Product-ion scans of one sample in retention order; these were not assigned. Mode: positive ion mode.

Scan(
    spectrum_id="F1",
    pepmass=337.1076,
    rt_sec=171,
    peaks={337.1034: 100, 319.1642: 13, 257.1701: 10, 265.1213: 10, 163.1146: 10, 186.0417: 9, 205.0989: 9, 252.1512: 9, 318.1317: 9, 127.0693: 8, 199.0744: 8, 243.0905: 8, 219.1044: 8, 272.0460: 8, 295.0952: 8, 253.1524: 7, 284.2018: 7, 300.0177: 7}
)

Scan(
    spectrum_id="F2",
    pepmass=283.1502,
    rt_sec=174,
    peaks={281.1389: 100, 265.1453: 87, 123.0394: 77, 123.1168: 63, 247.1241: 63, 111.1245: 55, 267.1624: 49, 99.0427: 47, 245.8706: 45, 263.1351: 41, 222.1209: 40, 127.0383: 39, 139.1247: 39, 189.1346: 38, 197.0886: 38, 265.1049: 38, 157.0994: 37, 233.1913: 35}
)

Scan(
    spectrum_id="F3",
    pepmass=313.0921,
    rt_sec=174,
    peaks={149.0605: 100, 237.0956: 60, 311.1342: 58, 107.0877: 46, 211.0788: 45, 231.1239: 44, 277.1219: 39, 249.0955: 39, 279.1453: 39, 202.0979: 36, 159.0755: 32, 262.1238: 32, 295.1402: 30, 278.1341: 30, 189.0688: 27, 212.0878: 26, 197.0655: 25, 153.0947: 25}
)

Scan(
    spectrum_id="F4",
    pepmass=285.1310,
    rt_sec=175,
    peaks={285.1306: 100, 225.2225: 42, 249.1492: 40, 173.0845: 35, 91.0563: 26, 189.1164: 23, 251.1214: 21, 137.0509: 21, 183.0971: 20, 218.0818: 20, 207.2155: 20, 151.1138: 19, 109.0995: 19, 207.1362: 19, 152.1522: 18, 199.0997: 18, 267.1603: 18, 283.1274: 17}
)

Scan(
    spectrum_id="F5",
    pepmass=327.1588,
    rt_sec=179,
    peaks={327.1551: 100, 163.0700: 76, 137.0540: 52, 223.1343: 51, 301.1432: 46, 325.1989: 42, 295.1448: 41, 309.2034: 40, 210.9743: 33, 265.1855: 32, 247.0860: 31, 115.0763: 31, 137.0987: 31, 135.1093: 30, 224.1143: 30, 273.2005: 30, 110.0680: 30, 291.2004: 30}
)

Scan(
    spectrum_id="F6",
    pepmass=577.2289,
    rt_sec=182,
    peaks={577.2325: 100, 445.1841: 40, 575.2238: 28, 293.1337: 28, 303.0851: 23, 291.1392: 21, 231.0974: 21, 233.1227: 21, 309.1565: 20, 301.1091: 19, 295.1397: 18, 280.2169: 17, 279.0914: 17, 85.0330: 17, 428.1474: 16, 215.1572: 15, 167.0684: 14, 251.1230: 14}
)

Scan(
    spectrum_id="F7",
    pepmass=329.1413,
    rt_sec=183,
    peaks={311.1254: 100, 237.0903: 79, 211.0744: 41, 293.1013: 28, 276.1093: 24, 212.0983: 22, 310.1156: 22, 309.1037: 21, 183.0683: 21, 225.0897: 20, 291.0941: 19, 212.0743: 18, 313.1380: 18, 294.1133: 16, 291.1146: 16, 309.1404: 16, 312.1594: 16, 235.0742: 16}
)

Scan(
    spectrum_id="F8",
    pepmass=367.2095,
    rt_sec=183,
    peaks={367.2122: 100, 236.1381: 63, 365.1941: 51, 218.1320: 48, 349.1942: 20, 365.1530: 18, 349.2333: 13, 237.1300: 11, 189.0966: 9, 321.1638: 9, 246.0552: 9, 247.0982: 8, 351.2195: 8, 145.1125: 8, 347.1788: 8, 137.0629: 8, 239.1254: 8, 191.0886: 7}
)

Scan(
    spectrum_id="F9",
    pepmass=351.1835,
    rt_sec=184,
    peaks={351.1805: 100, 349.1730: 25, 310.0782: 14, 291.1716: 14, 333.1892: 13, 177.0475: 13, 349.2220: 12, 162.1042: 11, 349.2823: 10, 333.2267: 10, 125.0933: 9, 213.1197: 9, 221.1442: 9, 335.2013: 9, 256.0625: 9, 349.1093: 9, 287.1673: 8, 276.0669: 8}
)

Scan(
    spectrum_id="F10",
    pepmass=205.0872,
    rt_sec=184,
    peaks={173.0630: 100, 205.0892: 69, 190.0686: 64, 174.0682: 29, 145.0622: 26, 146.0732: 17, 117.0655: 14, 115.0657: 12, 155.0510: 10, 191.0630: 10, 127.0565: 9, 175.0315: 9, 159.0662: 9, 162.0224: 8, 85.0296: 6, 132.0580: 6, 190.9395: 4}
)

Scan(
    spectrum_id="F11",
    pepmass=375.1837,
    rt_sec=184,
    peaks={193.0894: 100, 221.1193: 77, 177.0931: 68, 167.0682: 33, 194.0907: 25, 373.2190: 18, 178.0945: 17, 189.1120: 16, 161.0582: 16, 375.1808: 16, 143.0603: 16, 211.1733: 16, 222.1259: 13, 243.1425: 13, 111.0785: 13, 195.0979: 13, 338.1696: 12, 289.1003: 11}
)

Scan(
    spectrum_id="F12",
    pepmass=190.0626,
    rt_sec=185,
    peaks={190.0622: 100, 125.0926: 37, 99.0804: 29, 97.1016: 29, 143.1039: 25, 171.1260: 21, 173.1088: 19, 95.0518: 14, 161.0942: 13, 158.0497: 11, 173.0845: 11, 107.0900: 10, 175.0289: 10, 171.0983: 9, 163.1189: 6}
)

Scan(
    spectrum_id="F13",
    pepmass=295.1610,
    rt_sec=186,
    peaks={139.0512: 100, 121.1065: 17, 155.1178: 15, 275.1898: 14, 151.0478: 14, 211.0990: 14, 245.0820: 13, 181.1209: 13, 177.0139: 12, 93.0794: 12, 177.1620: 11, 146.0832: 11, 183.0984: 11, 205.0811: 10, 182.0353: 10, 182.1106: 10, 248.0798: 10, 127.1142: 9}
)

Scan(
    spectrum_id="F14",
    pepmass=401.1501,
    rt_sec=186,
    peaks={211.0937: 100, 212.1029: 18, 331.1287: 11, 247.1006: 10, 383.1494: 8, 167.0724: 8, 272.1473: 8, 217.0887: 6, 321.1021: 6, 245.0711: 6, 384.1599: 6, 283.0945: 6, 351.1356: 6, 172.0638: 5, 207.0659: 5, 319.1579: 5, 339.1240: 5, 166.0904: 5}
)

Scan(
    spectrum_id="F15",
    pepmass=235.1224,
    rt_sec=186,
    peaks={173.0793: 100, 175.1068: 74, 188.9651: 55, 201.1132: 47, 205.0920: 46, 217.0912: 40, 187.0727: 31}
)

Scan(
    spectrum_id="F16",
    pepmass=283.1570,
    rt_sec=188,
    peaks={183.1016: 100, 99.0406: 82, 165.0902: 61, 166.0945: 52, 243.2309: 48, 167.0802: 41, 99.0787: 35, 173.1298: 34, 161.1307: 34, 225.2313: 34, 264.1593: 33, 97.0698: 33, 229.1346: 33, 134.0852: 32, 135.1106: 32, 205.0797: 32, 150.0894: 30, 175.1446: 30}
)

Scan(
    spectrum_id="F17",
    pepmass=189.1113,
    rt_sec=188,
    peaks={125.0924: 100, 119.0773: 63, 113.9586: 53, 173.1277: 41, 99.0838: 41}
)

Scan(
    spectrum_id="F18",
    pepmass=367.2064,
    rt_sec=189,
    peaks={367.2062: 100, 365.1371: 40, 365.1934: 37, 331.1912: 11, 309.1500: 10, 167.0962: 10, 120.0801: 9, 266.0782: 9, 183.1191: 9, 209.1107: 8, 351.2075: 8, 188.1627: 8, 239.1146: 8, 183.0935: 8, 331.2204: 8, 316.0978: 8, 174.1325: 8, 185.1307: 7}
)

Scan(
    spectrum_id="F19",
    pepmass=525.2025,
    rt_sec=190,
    peaks={181.0510: 100, 343.1034: 26, 182.0555: 11, 199.0607: 10, 325.0953: 8, 344.1057: 5, 523.2657: 4, 155.0735: 3}
)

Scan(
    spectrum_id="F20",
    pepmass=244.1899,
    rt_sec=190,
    peaks={244.1931: 100, 198.1939: 56, 183.1453: 43, 181.1240: 43, 131.0619: 32, 129.0735: 32, 97.0613: 29, 209.0793: 28, 209.1346: 28, 209.1754: 27, 147.1182: 27, 209.1144: 27, 173.1000: 26, 143.1166: 25, 180.1915: 23, 209.1504: 23, 93.0749: 23, 163.1169: 22}
)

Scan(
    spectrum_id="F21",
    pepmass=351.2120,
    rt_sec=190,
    peaks={349.1954: 100, 119.0834: 87, 304.1884: 84, 349.1715: 82, 293.1588: 80, 111.0814: 75, 163.1625: 75, 240.1635: 70, 176.0819: 56, 275.1953: 56, 289.0643: 53, 165.0863: 53, 335.1397: 53, 334.2210: 49, 303.1439: 48, 235.1804: 47, 155.0936: 46, 260.1263: 46}
)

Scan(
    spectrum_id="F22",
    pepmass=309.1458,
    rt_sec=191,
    peaks={309.1480: 100, 291.1369: 85, 292.1434: 11, 307.1484: 8, 273.1278: 7, 307.1757: 4}
)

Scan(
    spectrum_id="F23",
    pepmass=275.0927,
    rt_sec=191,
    peaks={107.0482: 100, 169.0489: 32, 231.0661: 12, 135.1002: 12, 228.2283: 12, 108.0439: 11, 173.0903: 11, 150.0570: 8, 167.0759: 8, 156.0729: 8, 239.1212: 8, 258.2833: 8, 257.0421: 7, 193.1121: 7, 197.0512: 7, 122.0559: 7, 221.1204: 7, 155.0678: 6}
)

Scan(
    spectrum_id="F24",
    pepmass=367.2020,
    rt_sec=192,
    peaks={365.1891: 100, 349.1794: 40, 257.2055: 24, 283.1518: 21, 223.1343: 17, 273.0582: 17, 307.1938: 17, 233.1322: 16, 239.1274: 16, 155.0635: 15, 253.1161: 15, 173.1407: 14, 177.0456: 14, 237.1124: 14, 183.1022: 14, 331.1448: 14, 365.2377: 13, 365.2696: 13}
)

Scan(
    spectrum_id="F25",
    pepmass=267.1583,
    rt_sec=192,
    peaks={267.1555: 100, 209.1138: 19, 249.1526: 18, 105.0701: 11, 137.0958: 10, 191.1091: 9, 250.1006: 9, 249.1123: 8, 189.1308: 8, 109.0661: 8, 233.1579: 8, 221.9613: 8, 249.1741: 8, 91.0533: 7, 173.1270: 7, 225.0971: 7, 203.1466: 7, 173.0991: 7}
)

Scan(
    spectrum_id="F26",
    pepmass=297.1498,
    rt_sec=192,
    peaks={297.1525: 100, 279.1440: 82, 237.0948: 37, 280.1532: 28, 261.1413: 27, 257.2327: 21, 211.1105: 21, 191.0982: 20, 277.2029: 20, 185.1128: 19, 295.1959: 19, 133.0623: 17, 227.0817: 17, 201.1318: 17, 295.1422: 17, 279.2173: 16, 251.1189: 16, 261.1195: 15}
)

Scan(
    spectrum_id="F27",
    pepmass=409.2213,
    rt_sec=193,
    peaks={407.2024: 100, 391.2276: 49, 334.2157: 35, 291.2050: 34, 121.0643: 33, 339.2285: 32, 231.1325: 29, 133.0841: 28, 192.0747: 26, 109.1036: 25, 193.0767: 25, 347.1703: 24, 393.1754: 24, 225.1160: 23, 278.2081: 23, 311.2359: 23, 209.1217: 22, 292.0860: 22}
)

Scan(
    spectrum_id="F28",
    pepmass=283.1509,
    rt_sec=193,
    peaks={283.1480: 100, 253.1005: 18, 207.2180: 16, 247.1662: 16, 281.1572: 14, 225.1062: 14, 221.0438: 14, 265.0780: 14, 247.1842: 13, 183.1030: 12, 123.0729: 12, 95.0528: 12, 138.1363: 12, 210.0646: 12, 267.0650: 11, 223.1301: 11, 253.0534: 11, 191.0977: 10}
)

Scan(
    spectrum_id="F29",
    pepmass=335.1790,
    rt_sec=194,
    peaks={283.0376: 100, 173.0981: 95, 180.0566: 81, 259.1537: 69, 191.1357: 67, 333.1595: 59, 197.1345: 58, 224.0808: 55, 301.1545: 54, 156.0758: 53, 193.1030: 50, 222.0829: 50, 312.0150: 50, 319.1676: 50, 275.0962: 48, 101.0568: 47, 317.1713: 46, 145.0965: 44}
)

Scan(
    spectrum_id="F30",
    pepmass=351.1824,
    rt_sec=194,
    peaks={349.2074: 100, 349.1617: 97, 159.0882: 38, 263.1522: 35, 291.1497: 33, 197.1132: 32, 167.1109: 30, 205.1190: 27, 149.0873: 27, 335.2232: 27, 288.2316: 26, 223.1366: 25, 280.1497: 25, 218.0789: 24, 333.1704: 24, 163.0735: 23, 185.1176: 23, 249.1551: 23}
)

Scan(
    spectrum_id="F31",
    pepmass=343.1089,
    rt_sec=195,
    peaks={181.0478: 100, 325.0953: 28, 163.0750: 28, 182.0490: 14, 137.0583: 13, 295.1327: 9, 199.0563: 9, 327.1541: 8, 127.0341: 8, 326.2321: 5, 183.1052: 5, 205.1217: 5, 177.1653: 4, 109.0276: 4, 155.0583: 4, 177.1294: 4, 261.1588: 4, 109.0665: 4}
)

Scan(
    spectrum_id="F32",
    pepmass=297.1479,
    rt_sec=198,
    peaks={297.1510: 100, 279.1393: 97, 133.0676: 37, 211.0759: 30, 223.0804: 28, 261.1294: 24, 237.0895: 22, 199.0687: 19, 253.1136: 17, 280.1479: 16, 295.1580: 14, 167.0900: 13, 238.0977: 13, 191.1120: 12, 225.0897: 12, 251.1081: 10, 165.0686: 8, 261.1841: 8}
)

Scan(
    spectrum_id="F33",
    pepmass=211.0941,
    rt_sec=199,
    peaks={149.0571: 100, 105.0341: 42, 193.1270: 10, 81.0732: 10, 150.0628: 10, 125.0925: 10, 111.0793: 10, 191.1154: 7, 95.0769: 6, 106.0483: 6, 194.1277: 5, 175.1481: 5, 153.0977: 4}
)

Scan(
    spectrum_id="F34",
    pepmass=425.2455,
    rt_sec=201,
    peaks={423.2199: 100, 407.2255: 32, 156.0756: 30, 266.1414: 30, 147.1155: 28, 81.0414: 24, 153.0806: 24, 165.0812: 24, 121.1072: 23, 225.1429: 23, 261.1732: 23, 363.2252: 23, 179.0799: 22, 143.1136: 21, 175.0431: 20, 175.0930: 20, 251.1286: 20, 379.1188: 20}
)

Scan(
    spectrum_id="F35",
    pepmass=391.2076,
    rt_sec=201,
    peaks={391.2035: 100, 359.1553: 48, 149.0179: 42, 167.0721: 42, 348.2056: 38, 361.1648: 33, 176.0788: 28, 329.1080: 27, 305.1413: 27, 294.0944: 26, 346.2039: 25, 233.0887: 25, 175.0771: 24, 215.0222: 24, 271.1329: 24, 262.0587: 24, 187.0733: 24, 330.2255: 23}
)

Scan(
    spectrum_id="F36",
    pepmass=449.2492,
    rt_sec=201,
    peaks={449.2496: 100, 447.2167: 46, 111.0805: 37, 301.1024: 35, 179.0692: 35, 269.1028: 34, 203.1049: 33, 196.0403: 32, 178.1240: 32, 183.1025: 29, 208.0719: 29, 265.1351: 29, 447.0490: 28, 232.0893: 28, 414.2204: 28, 131.0711: 27, 433.2196: 27, 336.2096: 27}
)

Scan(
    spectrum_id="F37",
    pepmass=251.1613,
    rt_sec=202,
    peaks={251.1622: 100, 234.2040: 10, 233.1216: 8, 202.0486: 7, 171.1141: 7, 215.1419: 7, 95.0859: 6, 143.1057: 6, 185.0860: 6, 211.0953: 6, 189.1232: 5, 142.0801: 5, 233.1551: 5, 191.1065: 5, 170.0850: 4, 175.1133: 4, 192.1169: 4, 214.1292: 4}
)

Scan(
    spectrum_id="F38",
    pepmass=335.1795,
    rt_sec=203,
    peaks={333.1707: 100, 221.0785: 39, 167.0678: 31, 197.1248: 24, 222.0809: 24, 271.1842: 24, 93.0719: 24, 109.0636: 23, 297.2001: 23, 228.1499: 22, 254.1867: 22, 299.1599: 22, 317.2093: 22, 141.0930: 21, 176.0755: 21, 107.0842: 20, 211.0836: 19, 330.0867: 19}
)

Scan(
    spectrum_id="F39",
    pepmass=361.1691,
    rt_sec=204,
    peaks={167.0745: 100, 161.0583: 77, 227.1875: 70, 181.0884: 69, 225.1251: 58, 291.2072: 57, 327.2083: 53, 228.1602: 52, 159.1103: 52, 141.0883: 49, 278.2118: 49, 163.0758: 47, 273.2264: 45, 257.2216: 44, 318.1348: 44, 177.1116: 42, 99.0410: 40, 260.0883: 39}
)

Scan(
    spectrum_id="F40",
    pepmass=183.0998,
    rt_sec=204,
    peaks={159.9587: 100, 95.0829: 74, 141.9593: 45, 165.0882: 41, 123.0495: 37, 113.9587: 35, 160.0330: 34, 97.9636: 33, 115.0516: 33, 161.0959: 12, 160.1149: 9}
)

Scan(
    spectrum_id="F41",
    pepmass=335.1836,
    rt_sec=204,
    peaks={333.1956: 100, 317.1581: 88, 168.0908: 64, 307.0966: 58, 167.1159: 53, 139.0466: 51, 301.1654: 51, 161.0907: 47, 173.0187: 47, 241.1220: 43, 227.1584: 41, 245.0772: 41, 176.1190: 40, 207.1478: 40, 279.1308: 39, 293.2590: 39, 301.2041: 39, 315.1008: 37}
)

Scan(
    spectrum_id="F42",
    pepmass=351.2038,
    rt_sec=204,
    peaks={349.1839: 100, 235.1114: 77, 293.1528: 72, 333.2024: 68, 235.0888: 56, 189.0421: 42, 349.2346: 33, 107.0921: 33, 184.0877: 31, 163.1120: 30, 297.1342: 29, 162.1037: 28, 263.1497: 28, 206.1169: 27, 215.1734: 25, 256.1444: 25, 275.1472: 25, 317.1465: 24}
)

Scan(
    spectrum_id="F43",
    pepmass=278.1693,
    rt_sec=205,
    peaks={232.1710: 100, 225.0959: 19, 155.0926: 17, 179.0867: 15, 211.0735: 15, 237.0903: 14, 158.1106: 13, 187.0508: 12, 214.1554: 12, 243.1646: 12, 238.0938: 12, 132.0656: 11, 165.0943: 11, 175.1300: 11, 233.1895: 11, 156.0766: 11, 198.1282: 11, 166.0931: 10}
)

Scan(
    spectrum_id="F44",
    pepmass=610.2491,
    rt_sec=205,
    peaks={445.1829: 100, 293.1525: 45, 247.1394: 41, 293.1866: 31, 295.1594: 27, 121.0267: 26, 267.1546: 23, 351.2151: 23, 317.1375: 23, 435.2740: 22, 225.0809: 21, 294.1761: 20, 275.1330: 20, 283.0751: 19, 123.0477: 18, 607.3130: 18, 321.1666: 17, 446.1907: 16}
)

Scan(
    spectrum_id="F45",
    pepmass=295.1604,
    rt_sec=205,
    peaks={211.0706: 100, 293.1686: 80, 293.1472: 61, 279.1456: 53, 279.1808: 32, 133.0614: 32, 239.1195: 32, 275.2083: 32, 141.0867: 30, 180.9986: 30, 181.0895: 30, 209.1259: 30, 275.1257: 30, 97.0644: 30, 261.1249: 30, 293.2336: 30, 293.1013: 28, 157.1069: 28}
)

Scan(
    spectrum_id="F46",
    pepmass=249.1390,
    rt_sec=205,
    peaks={131.0770: 100, 99.0463: 89, 208.1082: 81, 247.0974: 80, 203.1418: 79, 100.0450: 72, 190.1145: 70, 111.0884: 63, 227.0882: 62, 171.0750: 53, 161.1023: 48, 175.0711: 48, 189.1184: 47, 201.0604: 42, 215.1482: 42, 122.1014: 38, 191.1287: 38, 233.1498: 37}
)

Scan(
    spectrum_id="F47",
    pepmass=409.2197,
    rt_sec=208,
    peaks={407.2048: 100, 167.0720: 39, 349.2075: 38, 269.0903: 35, 373.2374: 34, 223.1540: 33, 355.1877: 33, 217.1313: 32, 225.0663: 32, 279.1692: 32, 394.2579: 32, 169.1201: 32, 235.1008: 32, 279.1450: 31, 303.0867: 31, 123.0428: 29, 167.1006: 29, 151.1508: 29}
)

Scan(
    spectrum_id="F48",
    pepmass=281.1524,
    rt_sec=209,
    peaks={107.0468: 100, 187.1085: 67, 161.0986: 57, 133.0686: 53, 227.1235: 28, 247.1362: 27, 279.1811: 27, 163.1119: 25, 193.0830: 24, 175.1253: 24, 245.1573: 24, 149.1276: 23, 193.1538: 23, 93.0757: 22, 259.1336: 21, 159.1084: 21, 147.0734: 20, 163.0723: 19}
)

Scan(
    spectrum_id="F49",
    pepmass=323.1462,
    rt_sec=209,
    peaks={323.1447: 100, 321.1760: 38, 179.0814: 15, 145.0950: 13, 309.0310: 13, 223.1347: 12, 276.2058: 12, 293.1203: 12, 207.0864: 11, 166.1175: 11, 139.1031: 11, 119.0852: 11, 216.0967: 11, 132.0897: 10, 158.0872: 9, 166.0814: 9, 236.1149: 9, 305.1980: 9}
)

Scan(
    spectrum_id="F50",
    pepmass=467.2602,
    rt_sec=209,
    peaks={467.2611: 100, 465.2512: 23, 450.2533: 21, 351.1823: 13, 207.0988: 9, 213.1623: 9, 451.1944: 9, 205.1270: 9, 281.1410: 9, 449.2533: 9, 266.1024: 8, 448.2454: 8, 99.0412: 8, 251.1291: 7, 211.1321: 7, 267.1586: 7, 277.1470: 7, 156.1050: 7}
)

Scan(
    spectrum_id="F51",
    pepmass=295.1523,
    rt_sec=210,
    peaks={295.1500: 100, 277.1766: 19, 163.1106: 19, 249.1149: 13, 259.1673: 12, 137.0993: 11, 171.1375: 11, 165.0667: 11, 211.1464: 11, 253.1452: 11, 258.1480: 10, 293.1258: 10, 167.1006: 10, 207.0632: 10, 279.1904: 10, 257.1871: 9, 183.0976: 9, 261.1884: 8}
)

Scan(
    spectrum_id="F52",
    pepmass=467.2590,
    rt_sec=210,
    peaks={467.2598: 100, 465.2653: 48, 409.2188: 17, 183.1006: 12, 410.2263: 11, 295.2283: 11, 393.1736: 10, 429.2222: 10, 233.1501: 10, 267.1541: 9, 167.0665: 9, 194.1057: 9, 221.1232: 8, 447.2416: 8, 450.2526: 8, 353.1906: 8, 251.1239: 8, 415.2406: 8}
)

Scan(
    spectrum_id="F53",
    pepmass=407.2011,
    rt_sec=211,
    peaks={407.2035: 100, 405.1882: 36, 389.1874: 15, 391.2038: 13, 181.1268: 13, 157.0866: 12, 139.1082: 12, 370.2260: 12, 109.0644: 11, 125.0616: 10, 249.1479: 10, 188.1362: 9, 263.2013: 9, 405.2657: 8, 257.1005: 8, 267.1029: 8, 165.0955: 8, 232.1315: 8}
)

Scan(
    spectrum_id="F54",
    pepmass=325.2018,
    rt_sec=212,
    peaks={251.1604: 100, 176.0841: 83, 289.1806: 82, 99.0476: 78, 323.1794: 75, 307.2021: 71, 158.1252: 65, 247.1937: 65, 283.0995: 65, 100.0462: 64, 167.1048: 55, 168.0755: 55, 94.0773: 52, 309.1703: 51, 213.1233: 50, 214.2210: 50, 269.1284: 50, 165.0863: 48}
)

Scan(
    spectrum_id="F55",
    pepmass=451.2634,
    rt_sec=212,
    peaks={451.2648: 100, 449.2468: 32, 433.2531: 16, 363.1686: 6, 431.2226: 6, 255.0958: 6, 137.0920: 6, 197.0833: 6, 249.1154: 6, 269.1747: 6, 435.2685: 6, 237.1120: 5, 121.0364: 5, 233.1479: 5, 183.1057: 5, 159.0773: 5, 167.0713: 5, 196.1255: 5}
)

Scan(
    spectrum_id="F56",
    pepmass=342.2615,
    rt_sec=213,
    peaks={342.2652: 100, 163.0789: 82, 181.0542: 30, 155.1116: 22, 247.1362: 19, 203.1418: 17, 125.0543: 17, 135.0778: 16, 95.0505: 15, 202.0752: 15, 125.0867: 13, 175.0758: 13, 231.1788: 12, 165.0515: 12, 179.1005: 12, 263.1626: 12, 193.1265: 11, 183.1113: 11}
)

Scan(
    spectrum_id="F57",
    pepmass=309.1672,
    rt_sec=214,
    peaks={309.1694: 100, 189.1298: 13, 171.0633: 8, 307.1989: 8, 290.2145: 8, 217.0933: 7, 288.1182: 7, 219.1363: 7, 291.1435: 7, 209.1269: 7, 123.0820: 7, 289.2454: 6, 307.1706: 6, 231.1409: 6, 267.0603: 6, 159.1152: 6, 292.1472: 6, 109.0618: 6}
)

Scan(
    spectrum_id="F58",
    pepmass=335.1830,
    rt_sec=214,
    peaks={335.1783: 100, 333.2020: 26, 188.0865: 23, 222.0771: 21, 132.0983: 15, 99.0829: 15, 147.0457: 14, 176.0693: 13, 317.1756: 12, 181.0408: 11, 197.1107: 11, 333.2366: 11, 233.1149: 11, 155.1089: 10, 297.1072: 9, 241.1156: 9, 167.1052: 8, 228.1515: 8}
)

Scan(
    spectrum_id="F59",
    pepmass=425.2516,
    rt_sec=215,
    peaks={423.2342: 100, 265.0969: 58, 167.0670: 57, 189.0940: 56, 85.0645: 54, 199.1110: 50, 269.0675: 49, 247.0777: 47, 213.1043: 47, 125.0970: 46, 353.1487: 45, 309.1340: 43, 137.0933: 43, 171.0818: 43, 211.0629: 41, 283.1492: 41, 117.0947: 41, 244.0880: 41}
)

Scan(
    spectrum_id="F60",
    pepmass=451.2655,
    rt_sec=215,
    peaks={451.2652: 100, 449.2479: 46, 431.2444: 12, 221.1150: 7, 378.1941: 7, 166.0829: 6, 449.1698: 6, 123.0842: 6, 199.1434: 6, 243.0505: 5, 433.2148: 5, 263.1226: 5, 293.1440: 5, 213.0364: 5, 208.0519: 5, 285.1066: 5, 238.0782: 5, 340.0774: 5}
)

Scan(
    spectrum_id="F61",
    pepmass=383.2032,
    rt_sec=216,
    peaks={383.2074: 100, 381.2261: 36, 381.1781: 35, 155.1266: 30, 167.0659: 30, 363.2122: 26, 165.0870: 23, 125.0944: 22, 205.1613: 21, 365.2397: 21, 185.0594: 19, 219.1420: 19, 307.1437: 18, 364.0697: 18, 99.0366: 17, 123.0420: 17, 171.1088: 16, 160.0707: 16}
)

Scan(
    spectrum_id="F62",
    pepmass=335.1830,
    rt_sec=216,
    peaks={176.0739: 100, 223.1471: 64, 333.1918: 63, 177.0949: 60, 253.0463: 60, 278.1483: 60, 149.0620: 59, 193.1177: 57, 113.0631: 55, 177.1678: 53, 230.1840: 53, 299.1595: 52, 301.1922: 52, 121.0605: 51, 172.0959: 51, 267.1264: 50, 130.0690: 49, 244.1002: 45}
)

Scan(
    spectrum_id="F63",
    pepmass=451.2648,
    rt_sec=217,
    peaks={451.2641: 100, 449.2486: 18, 233.1128: 9, 293.1382: 8, 351.1543: 7, 301.1153: 7, 167.1072: 6, 297.0724: 6, 310.1702: 6, 449.2083: 6, 167.0728: 6, 243.1129: 6, 399.2334: 6, 229.2122: 5, 251.1292: 5, 433.2734: 5, 107.0432: 5, 432.2449: 5}
)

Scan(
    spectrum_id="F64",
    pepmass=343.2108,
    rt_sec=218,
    peaks={163.0761: 100, 165.0538: 51, 181.0490: 47, 182.0586: 35, 111.0784: 34, 221.1176: 32, 166.0669: 31, 127.0782: 27, 83.0873: 27, 233.0716: 26, 121.1099: 25, 237.1536: 24, 189.1279: 23, 195.1131: 23, 219.1407: 22, 225.0690: 22, 240.0612: 20, 305.1774: 20}
)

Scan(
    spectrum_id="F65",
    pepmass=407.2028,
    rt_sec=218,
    peaks={251.1203: 100, 391.2307: 48, 405.2068: 47, 211.1205: 45, 294.1352: 33, 405.1798: 33, 389.1885: 29, 388.2624: 28, 293.1335: 27, 363.1533: 25, 156.1086: 23, 159.1150: 22, 391.1800: 22, 185.0848: 20, 289.1650: 20, 249.1094: 19, 143.0981: 19, 235.1405: 19}
)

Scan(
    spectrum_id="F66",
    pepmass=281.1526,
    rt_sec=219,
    peaks={153.0512: 100, 149.0987: 93, 217.1311: 81, 221.1269: 78, 159.1176: 75, 125.1308: 72, 171.1182: 65, 195.1322: 64, 194.0776: 63, 127.1095: 61, 211.1661: 61, 211.0727: 54, 247.2302: 54, 147.0821: 53, 205.1313: 44, 174.1257: 43, 263.1824: 39, 193.1922: 38}
)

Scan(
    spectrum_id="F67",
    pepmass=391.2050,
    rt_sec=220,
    peaks={389.1999: 100, 389.2467: 92, 251.1222: 85, 137.0599: 68, 239.1621: 65, 300.0970: 63, 389.2806: 61, 175.0777: 60, 266.9430: 59, 373.1700: 54, 372.1454: 54, 245.1420: 50, 305.1158: 47, 389.3170: 46, 265.1550: 46, 371.1505: 44, 217.0804: 43, 216.1538: 43}
)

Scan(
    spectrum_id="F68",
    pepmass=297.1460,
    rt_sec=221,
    peaks={107.0486: 100, 257.2499: 67, 277.1190: 63, 177.0850: 59, 295.1505: 51, 133.0680: 47, 295.1735: 41, 209.1517: 36, 149.1330: 33, 240.1099: 32, 249.0852: 32, 143.0454: 30, 100.0742: 29, 249.1279: 29, 278.1713: 29, 173.1234: 28, 109.0685: 27, 165.0944: 26}
)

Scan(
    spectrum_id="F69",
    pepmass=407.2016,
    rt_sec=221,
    peaks={407.2057: 100, 251.1245: 52, 293.1350: 11, 265.1381: 9, 118.0478: 7, 249.1210: 7, 252.1161: 6, 309.1697: 6, 405.3101: 5, 405.2097: 5, 188.1047: 5, 206.0646: 5, 391.2171: 5, 348.1784: 4, 163.0753: 4, 187.1477: 4, 269.1648: 4, 405.1812: 4}
)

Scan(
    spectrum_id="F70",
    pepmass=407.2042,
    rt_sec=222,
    peaks={407.2008: 100, 251.1246: 45, 405.2011: 9, 405.2258: 9, 293.1295: 8, 163.0666: 5, 248.1579: 5, 353.2162: 5, 305.1326: 5, 109.0654: 5, 152.0800: 5, 294.1342: 5, 233.1562: 5, 119.0841: 4, 208.0736: 4, 235.1358: 4, 391.1835: 4, 298.1064: 4}
)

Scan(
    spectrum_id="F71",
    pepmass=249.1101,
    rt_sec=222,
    peaks={249.1064: 100, 125.0954: 23, 117.0678: 18, 137.0595: 17, 161.1315: 11, 171.1045: 11, 231.1660: 11, 205.0238: 10}
)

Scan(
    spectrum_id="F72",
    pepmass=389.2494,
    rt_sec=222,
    peaks={389.2512: 100, 371.1509: 9, 369.1333: 9, 181.0476: 8, 387.1407: 7, 351.1273: 7, 357.1397: 7, 249.0830: 6, 175.0742: 6, 337.1083: 6, 293.0862: 5, 387.2516: 5, 355.2094: 5, 320.0976: 5, 270.1353: 5, 153.0887: 5, 242.0924: 4, 204.0767: 4}
)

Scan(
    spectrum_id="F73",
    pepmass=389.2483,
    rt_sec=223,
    peaks={389.2493: 100, 181.0473: 6, 353.2265: 4, 337.1108: 4, 210.0945: 4, 313.1035: 4, 292.1486: 3, 329.1624: 3, 283.1760: 3, 163.0658: 3, 177.0527: 3, 369.1352: 3, 335.2140: 3, 217.1185: 3, 369.2672: 3, 279.1208: 3, 387.1955: 3, 231.1352: 3}
)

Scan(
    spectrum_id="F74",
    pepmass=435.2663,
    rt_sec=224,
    peaks={435.2712: 100, 417.2118: 16, 433.2451: 14, 327.2200: 14, 268.1066: 13, 235.0898: 11, 375.1874: 10, 399.2392: 10, 179.1082: 10, 89.0643: 9, 385.1342: 9, 187.0907: 9, 223.0802: 9, 239.1949: 8, 398.1519: 8, 233.0889: 8, 227.0936: 8, 226.1428: 8}
)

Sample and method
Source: Homo sapiens
MS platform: maXis
Preparation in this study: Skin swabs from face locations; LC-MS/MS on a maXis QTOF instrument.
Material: facial skin swab
Time: day 1, 8 hours after first use
Treatment: Colgate facial cleanser
Title: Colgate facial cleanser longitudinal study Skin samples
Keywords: Facial cleanser, skin, temporal
